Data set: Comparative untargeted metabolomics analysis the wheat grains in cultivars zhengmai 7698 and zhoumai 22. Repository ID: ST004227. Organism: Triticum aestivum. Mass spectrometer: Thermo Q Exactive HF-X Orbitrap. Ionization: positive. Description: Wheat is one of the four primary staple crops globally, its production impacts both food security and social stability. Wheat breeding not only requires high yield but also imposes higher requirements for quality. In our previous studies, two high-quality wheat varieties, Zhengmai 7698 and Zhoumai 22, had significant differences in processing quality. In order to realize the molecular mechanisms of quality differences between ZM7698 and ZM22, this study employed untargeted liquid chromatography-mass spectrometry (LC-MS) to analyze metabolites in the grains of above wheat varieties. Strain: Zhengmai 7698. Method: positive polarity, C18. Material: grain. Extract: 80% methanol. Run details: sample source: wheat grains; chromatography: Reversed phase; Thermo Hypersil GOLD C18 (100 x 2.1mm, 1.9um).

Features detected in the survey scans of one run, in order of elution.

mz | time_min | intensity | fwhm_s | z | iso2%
153.0548 | 0.59 | 1.5e7 | 41 | 1 | -
124.0395 | 0.59 | 4.1e6 | 41 | - | -
129.0548 | 0.60 | 8.5e6 | 12 | - | -
159.0134 | 0.61 | 8.8e6 | 38 | - | -
137.0598 | 0.62 | 4.0e6 | 42 | - | -
117.0549 | 0.63 | 7.5e6 | 39 | 1 | -
111.0444 | 0.63 | 6.5e6 | 41 | 1 | -
141.0547 | 0.64 | 4.6e6 | 42 | - | -
150.9689 | 0.66 | 2.7e7 | 35 | - | -
145.0497 | 0.67 | 1.9e7 | 5 | - | -
113.0601 | 0.67 | 3.5e6 | 40 | - | -
149.9612 | 0.68 | 1.7e7 | 7 | - | -
115.0393 | 0.68 | 6.2e6 | 36 | - | -
181.9874 | 0.70 | 1.1e7 | 39 | - | -
145.0496 | 0.71 | 2.0e7 | 30 | 1 | 5
123.0443 | 0.71 | 1.7e7 | 13 | - | -
155.0704 | 0.71 | 1.7e7 | 11 | - | -
155.0704 | 0.76 | 1.7e7 | 11 | - | -
139.0391 | 0.80 | 8.8e6 | 17 | - | -
189.9926 | 0.81 | 1.5e7 | 37 | 1 | -
144.9976 | 0.84 | 5.7e6 | 37 | - | -
129.0548 | 0.87 | 7.2e6 | 8 | - | -
140.0469 | 0.89 | 1.1e7 | 39 | - | -
149.9611 | 0.90 | 2.7e7 | 13 | - | -
155.0703 | 0.95 | 1.7e7 | 2 | - | -
175.9769 | 0.96 | 6.0e6 | 30 | - | -
118.9429 | 0.97 | 1.7e7 | 33 | - | -
155.0703 | 0.97 | 1.6e7 | 6 | - | -
123.0443 | 0.97 | 1.5e7 | 17 | - | -
140.0682 | 0.97 | 4.3e6 | 34 | - | -
136.9533 | 0.98 | 1.7e7 | 32 | - | -
169.0500 | 1.00 | 5.0e6 | 42 | - | -
176.9847 | 1.01 | 1.1e7 | 37 | - | -
139.0390 | 1.03 | 7.2e6 | 12 | - | -
167.9718 | 1.05 | 1.1e7 | 32 | - | -
191.9722 | 1.06 | 9.0e6 | 39 | - | -
177.9564 | 1.06 | 8.7e6 | 31 | - | -
118.0865 | 1.06 | 8.3e6 | 38 | 1 | -
135.9455 | 1.06 | 5.3e6 | 29 | - | -
227.9386 | 1.06 | 5.0e6 | 28 | - | -
217.9880 | 1.06 | 4.4e6 | 33 | - | -
152.9694 | 1.12 | 1.2e7 | 37 | - | -
138.9537 | 1.12 | 6.9e6 | 28 | - | -
154.9648 | 1.12 | 4.9e6 | 37 | - | -
249.0457 | 1.12 | 3.8e6 | 6 | - | -
153.9671 | 1.13 | 1.6e7 | 6 | - | -
135.9565 | 1.13 | 1.1e7 | 6 | - | -
139.9515 | 1.13 | 9.7e6 | 6 | - | -
167.9829 | 1.13 | 7.4e6 | 6 | - | -
179.9829 | 1.13 | 5.7e6 | 5 | - | -
178.9851 | 1.13 | 4.4e6 | 31 | - | -
203.0403 | 1.13 | 4.0e6 | 6 | - | -
235.9213 | 1.13 | 3.5e6 | 4 | - | -
147.0139 | 1.14 | 2.8e7 | 5 | 1 | 20
120.0200 | 1.14 | 2.6e7 | 5 | 1 | 4
151.0088 | 1.14 | 1.9e7 | 5 | 1 | 18
137.0295 | 1.14 | 1.8e7 | 5 | 1 | 18
163.0452 | 1.14 | 1.7e7 | 5 | 1 | 16
117.0399 | 1.14 | 1.2e7 | 5 | 1 | 16
165.0246 | 1.14 | 1.2e7 | 5 | 1 | 16
200.9733 | 1.14 | 1.1e7 | 4 | - | -
134.0354 | 1.14 | 1.1e7 | 5 | 1 | -
102.0096 | 1.14 | 8.4e6 | 5 | 1 | -
263.9416 | 1.14 | 8.1e6 | 6 | 1 | 15
107.0012 | 1.14 | 7.5e6 | 5 | - | -
253.9319 | 1.14 | 7.4e6 | 5 | 1 | 15
165.0610 | 1.14 | 7.2e6 | 5 | 1 | 17
160.0511 | 1.14 | 6.9e6 | 5 | 1 | -
123.0140 | 1.14 | 6.4e6 | 5 | 1 | 23
185.0661 | 1.14 | 6.4e6 | 5 | - | -
247.0151 | 1.14 | 6.3e6 | 5 | 1 | 28
133.9991 | 1.14 | 6.3e6 | 5 | 1 | 11
121.9411 | 1.14 | 5.6e6 | 6 | - | -
177.0610 | 1.14 | 5.6e6 | 5 | - | -
131.0554 | 1.14 | 5.1e6 | 5 | - | -
214.9889 | 1.14 | 4.8e6 | 4 | - | -
221.9310 | 1.14 | 4.6e6 | 6 | 1 | -
267.9475 | 1.14 | 4.3e6 | 4 | - | -
249.9259 | 1.14 | 4.3e6 | 6 | - | -
204.9287 | 1.14 | 4.1e6 | 6 | 1 | -
175.0453 | 1.14 | 4.0e6 | 5 | - | -
185.0297 | 1.14 | 4.0e6 | 6 | - | -
261.0308 | 1.14 | 3.9e6 | 4 | - | -
259.0151 | 1.14 | 3.5e6 | 4 | 1 | -
146.0354 | 1.15 | 2.2e7 | 5 | 1 | 6
161.0660 | 1.15 | 2.1e7 | 5 | 1 | 15
116.9862 | 1.15 | 1.8e7 | 6 | - | -
216.9509 | 1.15 | 1.1e7 | 5 | 1 | 8
161.0296 | 1.15 | 1.1e7 | 6 | 1 | 45
114.9879 | 1.15 | 9.1e6 | 5 | 1 | -
232.9231 | 1.15 | 8.8e6 | 6 | 1 | 27
151.0452 | 1.15 | 8.7e6 | 5 | 1 | 18
231.0352 | 1.15 | 8.4e6 | 6 | 1 | 16
235.9467 | 1.15 | 6.8e6 | 6 | 1 | 17
234.9614 | 1.15 | 6.5e6 | 5 | - | -
187.0818 | 1.15 | 6.4e6 | 5 | - | -
129.0398 | 1.15 | 6.2e6 | 5 | 1 | 14
148.0510 | 1.15 | 5.2e6 | 5 | - | -
189.0246 | 1.15 | 5.1e6 | 6 | - | -
106.0044 | 1.15 | 5.0e6 | 5 | - | -
128.0250 | 1.15 | 4.8e6 | 5 | - | -
246.9387 | 1.15 | 4.3e6 | 6 | - | -
130.9653 | 1.15 | 3.8e6 | 6 | - | -
148.0146 | 1.15 | 3.5e6 | 5 | - | -
250.9334 | 1.15 | 3.5e6 | 6 | - | -
102.9707 | 1.16 | 1.5e7 | 6 | - | -
120.9811 | 1.16 | 1.2e7 | 6 | - | -
143.0017 | 1.16 | 7.1e6 | 6 | - | -
161.0123 | 1.16 | 6.5e6 | 6 | - | -
177.0246 | 1.16 | 5.5e6 | 6 | - | -
148.9761 | 1.16 | 5.1e6 | 6 | - | -
126.0915 | 1.17 | 2.4e7 | 4 | 1 | -
144.1020 | 1.17 | 7.2e6 | 5 | - | -
143.1180 | 1.17 | 6.2e6 | 4 | - | -
129.1387 | 1.18 | 3.5e6 | 4 | - | -
133.0972 | 1.18 | 3.4e6 | 3 | - | -
131.1292 | 1.19 | 8.4e6 | 3 | - | -
156.0422 | 1.20 | 3.9e6 | 5 | - | -
236.9050 | 1.21 | 1.0e7 | 2 | - | -
336.8437 | 1.22 | 1.5e7 | 3 | - | -
237.0403 | 1.22 | 1.4e7 | 2 | 1 | 14
488.7893 | 1.22 | 9.9e6 | 2 | 1 | 47
223.0247 | 1.22 | 9.2e6 | 3 | - | -
199.0845 | 1.22 | 8.4e6 | 3 | - | -
404.8277 | 1.22 | 7.0e6 | 2 | 1 | 41
352.8160 | 1.22 | 6.3e6 | 3 | - | -
572.7509 | 1.22 | 4.6e6 | 2 | 1 | 57
504.7665 | 1.22 | 4.0e6 | 2 | - | -
354.8159 | 1.22 | 3.7e6 | 3 | - | -
252.8825 | 1.22 | 3.6e6 | 2 | - | -
243.0896 | 1.22 | 3.4e6 | 5 | - | -
626.6926 | 1.22 | 2.3e7 | 3 | 1 | 63
442.7960 | 1.22 | 2.2e7 | 3 | 1 | 35
710.6540 | 1.22 | 1.3e7 | 3 | 1 | 71
294.8432 | 1.22 | 1.1e7 | 3 | - | -
358.8347 | 1.22 | 1.1e7 | 3 | - | -
610.7188 | 1.22 | 1.1e7 | 3 | 1 | 47
190.9121 | 1.22 | 8.7e6 | 3 | - | -
462.7660 | 1.22 | 7.6e6 | 3 | - | -
878.5764 | 1.22 | 7.0e6 | 2 | 1 | 91
694.6801 | 1.22 | 6.5e6 | 3 | - | -
510.7835 | 1.22 | 4.7e6 | 2 | - | -
778.6418 | 1.22 | 4.1e6 | 3 | 1 | 71
696.6785 | 1.22 | 4.0e6 | 2 | - | -
1048.4969 | 1.22 | 3.7e6 | 2 | - | -
862.6027 | 1.22 | 3.6e6 | 2 | - | -
360.8328 | 1.22 | 3.4e6 | 4 | - | -
546.7278 | 1.23 | 1.8e7 | 3 | - | -
231.9887 | 1.23 | 1.3e7 | 4 | 1 | 16
794.6152 | 1.23 | 9.4e6 | 2 | 1 | 71
418.9535 | 1.23 | 8.5e6 | 2 | - | -
334.9921 | 1.23 | 7.0e6 | 2 | - | -
964.5357 | 1.23 | 5.6e6 | 2 | - | -
962.5372 | 1.23 | 4.4e6 | 2 | - | -
201.0161 | 1.23 | 4.2e6 | 5 | - | -
586.8763 | 1.23 | 4.0e6 | 2 | - | -
630.6893 | 1.23 | 3.9e6 | 2 | - | -
376.8953 | 1.24 | 2.3e7 | 2 | - | -
460.8566 | 1.24 | 1.5e7 | 2 | - | -
235.0569 | 1.24 | 4.6e6 | 3 | - | -
419.0355 | 1.24 | 4.4e6 | 2 | - | -
410.9855 | 1.25 | 1.3e7 | 4 | 1 | 14
280.8186 | 1.25 | 1.2e7 | 2 | - | -
282.8161 | 1.25 | 7.2e6 | 2 | - | -
421.0403 | 1.25 | 5.6e6 | 2 | - | -
181.9617 | 1.25 | 3.9e6 | 2 | - | -
219.0268 | 1.26 | 2.5e7 | 6 | 1 | -
192.9988 | 1.26 | 1.6e7 | 3 | - | -
282.9052 | 1.26 | 1.2e7 | 3 | - | -
130.0976 | 1.26 | 1.1e7 | 3 | - | -
114.8928 | 1.26 | 1.1e7 | 3 | - | -
452.9145 | 1.26 | 1.0e7 | 2 | - | -
551.0890 | 1.26 | 9.5e6 | 3 | 1 | -
116.0709 | 1.26 | 7.4e6 | 4 | - | -
176.1162 | 1.26 | 7.2e6 | 4 | - | -
363.0082 | 1.26 | 7.1e6 | 3 | - | -
284.9026 | 1.26 | 6.6e6 | 3 | - | -
356.8376 | 1.26 | 6.0e6 | 2 | - | -
411.0987 | 1.26 | 5.9e6 | 4 | 1 | -
259.9853 | 1.26 | 4.6e6 | 3 | - | -
212.8520 | 1.27 | 2.3e7 | 3 | - | -
266.1599 | 1.27 | 2.0e7 | 3 | - | -
373.0297 | 1.27 | 1.3e7 | 4 | 1 | -
174.8961 | 1.27 | 1.2e7 | 3 | - | -
110.0716 | 1.27 | 1.1e7 | 6 | - | -
217.1549 | 1.27 | 1.1e7 | 2 | - | -
158.0925 | 1.27 | 1.1e7 | 3 | - | -
246.1814 | 1.27 | 1.0e7 | 2 | - | -
170.0926 | 1.27 | 1.0e7 | 2 | - | -
291.9750 | 1.27 | 1.0e7 | 3 | - | -
247.9126 | 1.27 | 8.8e6 | 3 | - | -
723.1956 | 1.27 | 7.5e6 | 5 | 1 | -
379.9661 | 1.27 | 7.2e6 | 3 | - | -
513.1231 | 1.27 | 7.1e6 | 4 | 1 | -
152.0707 | 1.27 | 5.8e6 | 2 | - | -
497.1444 | 1.27 | 5.3e6 | 3 | - | -
344.9055 | 1.27 | 5.3e6 | 3 | - | -
528.9448 | 1.27 | 5.0e6 | 2 | - | -
169.0972 | 1.27 | 4.6e6 | 2 | - | -
439.0385 | 1.27 | 4.6e6 | 3 | - | -
417.9218 | 1.27 | 4.6e6 | 2 | - | -
427.0761 | 1.27 | 4.4e6 | 4 | - | -
325.0396 | 1.27 | 4.4e6 | 3 | - | -
530.9421 | 1.27 | 4.4e6 | 2 | - | -
214.8501 | 1.27 | 4.2e6 | 3 | - | -
184.1081 | 1.27 | 4.1e6 | 2 | - | -
155.0428 | 1.28 | 1.0e7 | 4 | - | -
254.0191 | 1.28 | 1.0e7 | 4 | - | -
517.0124 | 1.28 | 9.4e6 | 3 | 1 | 18
209.9567 | 1.28 | 8.8e6 | 3 | - | -
418.1557 | 1.28 | 4.1e6 | 3 | - | -
356.9892 | 1.28 | 3.8e6 | 3 | - | -
319.0336 | 1.28 | 3.7e6 | 4 | - | -
433.0178 | 1.28 | 3.6e6 | 5 | - | -
392.0392 | 1.28 | 3.5e6 | 3 | - | -
395.0589 | 1.28 | 3.4e6 | 5 | - | -
448.1662 | 1.28 | 3.4e6 | 4 | - | -
216.0633 | 1.29 | 1.1e7 | 4 | - | -
461.0457 | 1.29 | 5.9e6 | 5 | - | -
185.0325 | 1.29 | 5.8e6 | 3 | - | -
181.0709 | 1.29 | 4.6e6 | 3 | - | -
293.0270 | 1.29 | 3.7e6 | 3 | - | -
476.1609 | 1.30 | 1.9e7 | 4 | 1 | -
335.0737 | 1.30 | 7.4e6 | 4 | - | -
139.0390 | 1.30 | 5.9e6 | 6 | - | -
322.9695 | 1.30 | 5.5e6 | 3 | - | -
623.0984 | 1.30 | 5.0e6 | 5 | - | -
367.1396 | 1.30 | 4.9e6 | 3 | - | -
281.0634 | 1.30 | 3.9e6 | 3 | - | -
279.0478 | 1.31 | 1.7e7 | 4 | 1 | 8
441.1768 | 1.31 | 1.5e7 | 3 | - | -
124.9999 | 1.31 | 1.3e7 | 4 | - | -
285.0137 | 1.31 | 1.0e7 | 3 | - | -
247.0580 | 1.31 | 9.8e6 | 4 | - | -
293.0844 | 1.31 | 6.8e6 | 4 | - | -
277.1396 | 1.31 | 5.7e6 | 4 | - | -
236.9926 | 1.31 | 3.9e6 | 4 | - | -
206.0554 | 1.31 | 3.7e6 | 4 | - | -
280.0922 | 1.32 | 2.6e7 | 3 | 1 | -
205.0684 | 1.32 | 2.6e7 | 3 | - | -
189.1348 | 1.32 | 2.4e7 | 3 | - | -
203.0528 | 1.32 | 8.3e6 | 6 | - | -
383.0954 | 1.32 | 7.7e6 | 2 | - | -
147.0652 | 1.32 | 6.1e6 | 5 | - | -
291.1299 | 1.32 | 5.7e6 | 3 | - | -
132.0657 | 1.32 | 5.6e6 | 3 | - | -
358.1750 | 1.32 | 5.3e6 | 2 | - | -
397.0743 | 1.32 | 3.7e6 | 3 | - | -
272.1342 | 1.32 | 3.5e6 | 2 | - | -
235.0215 | 1.32 | 3.4e6 | 3 | - | -
353.0860 | 1.32 | 3.4e6 | 3 | - | -
186.0166 | 1.32 | 3.4e6 | 3 | - | -
183.0865 | 1.33 | 1.6e7 | 4 | - | -
165.0758 | 1.33 | 1.1e7 | 4 | - | -
515.2130 | 1.33 | 1.1e7 | 3 | - | -
191.0319 | 1.33 | 1.1e7 | 3 | - | -
206.0460 | 1.33 | 1.1e7 | 2 | - | -
131.0533 | 1.33 | 8.1e6 | 4 | - | -
316.1171 | 1.33 | 7.9e6 | 3 | - | -
340.0809 | 1.33 | 7.5e6 | 2 | - | -
176.1031 | 1.33 | 5.4e6 | 7 | - | -
159.0766 | 1.33 | 5.3e6 | 5 | - | -
215.0179 | 1.33 | 4.4e6 | 2 | - | -
177.0621 | 1.33 | 4.0e6 | 6 | - | -
206.1026 | 1.33 | 3.5e6 | 3 | - | -
331.1169 | 1.33 | 9.0e6 | 3 | - | -
175.0578 | 1.33 | 8.2e6 | 3 | - | -
153.0758 | 1.33 | 4.4e6 | 8 | - | -
375.1890 | 1.34 | 2.6e7 | 2 | 1 | -
301.1427 | 1.34 | 1.0e7 | 3 | - | -
301.1524 | 1.34 | 7.9e6 | 2 | - | -
413.1450 | 1.34 | 7.8e6 | 2 | - | -
339.0986 | 1.34 | 6.7e6 | 2 | - | -
221.4820 | 1.34 | 6.2e6 | 1 | - | -
166.0534 | 1.34 | 5.2e6 | 4 | - | -
564.2135 | 1.35 | 1.9e7 | 2 | 1 | -
439.1421 | 1.35 | 1.6e7 | 2 | 1 | -
221.4858 | 1.35 | 9.6e6 | 4 | - | -
236.1624 | 1.35 | 9.5e6 | 4 | - | -
549.2134 | 1.35 | 7.2e6 | 2 | - | -
135.0651 | 1.35 | 5.2e6 | 10 | - | -
814.2818 | 1.36 | 1.1e7 | 2 | - | -
489.1144 | 1.36 | 1.0e7 | 5 | - | -
117.7450 | 1.36 | 8.3e6 | 4 | - | -
799.2821 | 1.36 | 5.0e6 | 3 | - | -
270.1007 | 1.36 | 4.9e6 | 4 | - | -
594.2239 | 1.36 | 2.0e7 | 3 | 1 | -
608.2393 | 1.36 | 1.2e7 | 5 | - | -
638.2093 | 1.36 | 1.1e7 | 3 | - | -
624.2345 | 1.36 | 9.3e6 | 3 | - | -
462.1816 | 1.36 | 8.6e6 | 3 | - | -
266.1234 | 1.37 | 1.1e7 | 5 | - | -
192.0867 | 1.37 | 5.0e6 | 5 | - | -
501.1672 | 1.37 | 4.4e6 | 3 | - | -
382.1906 | 1.37 | 3.5e6 | 3 | - | -
432.1712 | 1.38 | 2.8e7 | 3 | 1 | -
221.4904 | 1.38 | 8.5e6 | 6 | - | -
414.1605 | 1.38 | 6.3e6 | 4 | - | -
475.1769 | 1.38 | 2.3e7 | 3 | - | -
867.2374 | 1.38 | 1.8e7 | 3 | 1 | 21
1047.3000 | 1.38 | 9.3e6 | 3 | 1 | -
687.1745 | 1.38 | 9.1e6 | 2 | - | -
1029.2887 | 1.38 | 5.9e6 | 3 | - | -
695.1788 | 1.38 | 4.9e6 | 4 | - | -
774.2662 | 1.38 | 3.6e6 | 4 | - | -
122.0714 | 1.39 | 1.7e7 | 7 | - | -
446.1868 | 1.39 | 8.4e6 | 5 | - | -
248.1130 | 1.39 | 8.0e6 | 5 | - | -
112.0510 | 1.39 | 5.1e6 | 5 | - | -
261.0370 | 1.39 | 4.7e6 | 9 | - | -
472.1659 | 1.39 | 3.9e6 | 3 | - | -
289.0918 | 1.40 | 2.7e7 | 5 | 1 | -
265.1118 | 1.40 | 2.7e7 | 8 | 1 | -
187.1078 | 1.40 | 2.6e7 | 5 | - | -
342.1394 | 1.40 | 2.4e7 | 6 | 1 | -
667.2282 | 1.40 | 2.3e7 | 5 | 1 | -
204.0868 | 1.40 | 1.6e7 | 4 | - | -
685.2379 | 1.40 | 1.4e7 | 5 | - | -
305.1343 | 1.40 | 1.4e7 | 6 | - | -
141.1022 | 1.40 | 1.3e7 | 4 | - | -
230.0960 | 1.40 | 1.3e7 | 4 | 1 | -
241.0706 | 1.40 | 1.3e7 | 6 | - | -
253.0707 | 1.40 | 1.3e7 | 5 | 1 | -
287.0795 | 1.40 | 1.3e7 | 4 | - | -
134.0811 | 1.40 | 1.3e7 | 5 | - | -
620.2398 | 1.40 | 1.2e7 | 4 | 1 | -
160.0969 | 1.40 | 1.2e7 | 5 | - | -
115.0392 | 1.40 | 1.2e7 | 10 | - | -
509.1477 | 1.40 | 1.1e7 | 7 | 1 | -
223.0602 | 1.40 | 1.1e7 | 5 | - | -
505.1762 | 1.40 | 1.1e7 | 6 | - | -
241.0377 | 1.40 | 1.1e7 | 4 | - | -
162.0761 | 1.40 | 1.1e7 | 6 | - | -
144.0478 | 1.40 | 1.0e7 | 8 | - | -
458.1866 | 1.40 | 9.6e6 | 4 | - | -
129.0547 | 1.40 | 9.6e6 | 16 | - | -
494.1867 | 1.40 | 9.6e6 | 6 | 1 | -
186.0763 | 1.40 | 7.4e6 | 6 | - | -
144.0656 | 1.40 | 7.3e6 | 5 | - | -
276.1191 | 1.40 | 7.2e6 | 4 | - | -
211.0601 | 1.40 | 6.6e6 | 4 | - | -
117.0550 | 1.40 | 6.3e6 | 38 | - | -
143.0815 | 1.40 | 6.1e6 | 4 | - | -
251.0763 | 1.40 | 6.1e6 | 4 | - | -
811.2747 | 1.40 | 6.0e6 | 3 | - | -
219.0976 | 1.40 | 5.7e6 | 5 | - | -
186.1061 | 1.40 | 5.5e6 | 4 | - | -
161.0920 | 1.40 | 5.4e6 | 4 | - | -
222.0974 | 1.40 | 5.4e6 | 5 | - | -
255.1341 | 1.40 | 5.2e6 | 4 | - | -
141.0182 | 1.40 | 5.1e6 | 6 | - | -
151.0390 | 1.40 | 5.1e6 | 7 | - | -
232.1181 | 1.40 | 4.9e6 | 7 | - | -
349.1352 | 1.40 | 4.8e6 | 4 | - | -
175.1078 | 1.40 | 4.7e6 | 6 | - | -
196.0818 | 1.40 | 4.6e6 | 4 | - | -
130.0977 | 1.40 | 4.5e6 | 5 | - | -
197.0481 | 1.40 | 4.3e6 | 4 | - | -
346.2335 | 1.40 | 4.0e6 | 4 | - | -
258.1814 | 1.40 | 4.0e6 | 4 | - | -
235.0604 | 1.40 | 3.9e6 | 4 | - | -
126.0552 | 1.40 | 3.8e6 | 9 | - | -
271.0812 | 1.41 | 2.7e7 | 5 | 1 | -
124.0395 | 1.41 | 2.6e7 | 7 | 1 | -
143.1179 | 1.41 | 2.5e7 | 5 | - | -
347.0948 | 1.41 | 2.2e7 | 6 | 1 | -
332.1340 | 1.41 | 2.2e7 | 5 | 1 | -
163.0601 | 1.41 | 2.1e7 | 6 | - | -
130.0864 | 1.41 | 1.8e7 | 7 | - | -
111.0443 | 1.41 | 1.8e7 | 7 | - | -
203.1505 | 1.41 | 1.6e7 | 13 | - | -
256.0816 | 1.41 | 1.5e7 | 5 | - | -
179.0486 | 1.41 | 1.4e7 | 5 | - | -
233.0590 | 1.41 | 1.2e7 | 5 | - | -
236.1494 | 1.41 | 1.2e7 | 5 | - | -
220.0817 | 1.41 | 1.1e7 | 4 | - | -
174.0763 | 1.41 | 1.1e7 | 6 | - | -
125.1075 | 1.41 | 1.0e7 | 5 | - | -
247.0813 | 1.41 | 1.0e7 | 5 | - | -
252.1090 | 1.41 | 1.0e7 | 5 | - | -
141.0546 | 1.41 | 9.4e6 | 7 | - | -
181.0495 | 1.41 | 9.4e6 | 8 | - | -
291.0642 | 1.41 | 8.6e6 | 6 | - | -
177.0548 | 1.41 | 8.5e6 | 7 | - | -
307.1025 | 1.41 | 8.1e6 | 6 | - | -
247.1765 | 1.41 | 7.1e6 | 5 | - | -
128.0707 | 1.41 | 7.0e6 | 8 | - | -
203.1392 | 1.41 | 6.6e6 | 5 | - | -
249.0760 | 1.41 | 6.4e6 | 6 | - | -
200.1283 | 1.41 | 6.0e6 | 5 | - | -
231.0654 | 1.41 | 5.9e6 | 5 | - | -
338.1012 | 1.41 | 5.4e6 | 6 | - | -
259.0813 | 1.41 | 5.4e6 | 5 | - | -
193.0498 | 1.41 | 5.3e6 | 5 | - | -
157.0972 | 1.41 | 5.1e6 | 5 | - | -
974.3140 | 1.41 | 4.8e6 | 5 | - | -
303.1551 | 1.41 | 4.8e6 | 5 | - | -
126.0663 | 1.41 | 4.7e6 | 3 | - | -
159.0653 | 1.41 | 4.7e6 | 7 | - | -
261.1810 | 1.41 | 4.5e6 | 5 | - | -
